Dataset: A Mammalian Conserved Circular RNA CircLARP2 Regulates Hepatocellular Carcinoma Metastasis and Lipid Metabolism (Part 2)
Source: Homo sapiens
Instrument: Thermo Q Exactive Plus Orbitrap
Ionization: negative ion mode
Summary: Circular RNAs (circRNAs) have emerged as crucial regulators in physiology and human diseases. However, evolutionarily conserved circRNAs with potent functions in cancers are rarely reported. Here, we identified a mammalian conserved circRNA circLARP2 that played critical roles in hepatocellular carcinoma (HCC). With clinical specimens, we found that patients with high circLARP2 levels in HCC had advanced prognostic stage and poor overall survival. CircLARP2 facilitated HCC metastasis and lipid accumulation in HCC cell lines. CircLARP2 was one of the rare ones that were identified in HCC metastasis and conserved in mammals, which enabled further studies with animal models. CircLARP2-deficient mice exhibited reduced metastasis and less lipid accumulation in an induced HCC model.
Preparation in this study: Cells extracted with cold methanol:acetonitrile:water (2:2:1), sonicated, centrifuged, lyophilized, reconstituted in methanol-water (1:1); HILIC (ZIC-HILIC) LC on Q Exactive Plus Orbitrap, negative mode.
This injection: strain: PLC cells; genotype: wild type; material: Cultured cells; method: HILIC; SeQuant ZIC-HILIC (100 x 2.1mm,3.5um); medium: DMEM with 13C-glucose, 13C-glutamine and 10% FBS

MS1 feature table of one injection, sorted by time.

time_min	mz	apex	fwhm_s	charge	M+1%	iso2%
10.63	925.663	6.5e5	4	1	56	36
10.63	861.689	3.3e5	3	1	57	74
10.63	993.651	2.9e5	5	1	66	35
10.63	869.716	1.7e5	3	1	60	-
10.63	873.729	1.5e5	3	1	62	86
10.67	117.919	2.3e5	1	-	-	-
10.68	116.921	1.0e6	2	-	-	-
10.69	102.957	4.9e5	4	-	-	-
10.69	160.892	3.0e5	20	-	-	-
10.71	148.061	6.3e5	49	1	7	-
10.71	223.798	1.7e5	2	-	-	-
10.71	831.661	4.4e5	4	1	50	33
10.71	899.648	2.3e5	4	1	64	31
10.71	173.962	1.8e5	10	-	-	-
10.72	967.635	1.7e5	3	1	42	32
10.75	121.029	3.5e5	5	-	-	-
10.75	132.868	6.3e5	20	-	-	-
10.79	128.950	5.1e5	26	-	-	-
10.79	117.928	3.0e5	38	-	-	-
10.80	132.868	5.9e5	3	-	-	-
10.82	566.900	1.8e5	7	-	-	-
10.84	334.906	8.8e5	37	1	13	-
10.84	129.976	8.2e5	11	-	-	-
10.84	402.894	8.2e5	28	-	-	-
10.84	132.868	6.6e5	3	-	-	-
10.84	470.881	5.9e5	37	1	18	-
10.84	538.868	5.4e5	22	-	-	-
10.84	266.919	5.2e5	41	-	-	-
10.84	113.989	5.0e5	22	-	-	-
10.84	606.856	4.2e5	12	-	-	-
10.84	117.919	4.0e5	11	-	-	-
10.84	200.859	4.0e5	14	-	-	-
10.84	160.892	3.6e5	3	-	-	-
10.84	284.877	3.2e5	18	-	-	-
10.84	674.843	3.1e5	11	-	-	-
10.84	362.938	3.0e5	13	-	-	-
10.84	430.925	2.6e5	13	-	-	-
10.84	312.909	2.1e5	13	1	33	-
10.84	498.913	1.8e5	29	-	-	-
10.84	294.950	1.8e5	6	-	-	-
10.84	377.273	1.7e5	7	-	-	-
10.88	226.963	5.3e5	41	-	-	-
10.88	222.841	3.0e5	11	-	-	-
10.93	117.919	3.8e5	16	-	-	-
10.96	782.578	1.7e5	3	-	-	-
10.97	692.620	5.8e5	3	1	56	39
10.97	778.566	3.2e5	3	-	-	-
10.97	708.674	2.1e5	3	1	42	69
10.97	706.667	1.6e5	3	1	51	-
10.97	696.634	2.5e5	3	1	61	98
10.98	779.568	1.6e5	4	-	-	-
10.99	114.990	2.0e5	24	-	-	-
10.99	780.571	1.5e5	3	-	-	-
10.99	102.957	9.6e5	21	-	-	-
10.99	188.903	1.7e5	24	-	-	-
11.00	132.942	2.7e5	26	-	-	-
11.06	666.605	1.9e5	3	1	53	48
11.06	331.000	1.8e5	20	-	-	-
11.07	121.029	3.9e5	74	1	10	-
11.07	161.894	2.3e5	29	-	-	-
11.09	860.848	9.3e5	18	-	-	-
11.09	132.868	6.5e5	14	-	-	-
11.09	522.914	2.7e5	37	-	-	-
11.09	199.931	1.8e5	32	-	-	-
11.12	918.807	2.9e5	18	-	-	-
11.12	500.853	1.8e5	19	-	-	-
11.13	104.954	4.0e5	39	-	-	-
11.13	392.865	1.7e5	34	-	-	-
11.14	850.819	3.8e5	18	-	-	-
11.14	181.976	2.6e5	37	-	-	-
11.14	215.921	2.1e5	37	-	-	-
11.17	646.856	9.3e5	36	-	-	-
11.17	129.976	8.9e5	19	-	-	-
11.17	714.844	7.0e5	24	-	-	-
11.17	928.836	6.0e5	18	1	21	-
11.17	782.831	5.0e5	35	-	-	-
11.17	537.900	3.6e5	24	-	-	-
11.17	648.854	3.1e5	23	1	16	-
11.17	725.876	2.9e5	36	-	-	-
11.17	673.875	2.2e5	6	-	-	-
11.17	742.831	1.8e5	9	-	-	-
11.17	784.829	1.8e5	19	-	-	-
11.17	636.828	1.6e5	16	-	-	-
11.17	861.850	1.6e5	5	-	-	-
11.18	117.919	3.5e5	13	-	-	-
11.18	826.854	2.0e5	2	-	-	-
11.19	132.868	7.6e5	17	-	-	-
11.19	160.892	3.9e5	26	-	-	-
11.19	590.902	2.3e5	24	-	-	-
11.19	716.841	2.3e5	23	-	-	-
11.19	628.890	1.9e5	20	-	-	-
11.21	560.902	3.2e5	19	-	-	-
11.26	741.863	1.5e5	11	-	-	-
11.29	129.976	8.8e5	4	-	-	-
11.31	986.794	2.0e5	9	-	-	-
11.32	996.823	2.9e5	18	-	-	-
11.32	758.867	1.6e5	9	-	-	-
11.33	129.976	7.8e5	2	-	-	-
11.34	148.061	5.7e5	10	-	-	-
11.36	859.692	3.1e5	4	-	-	-
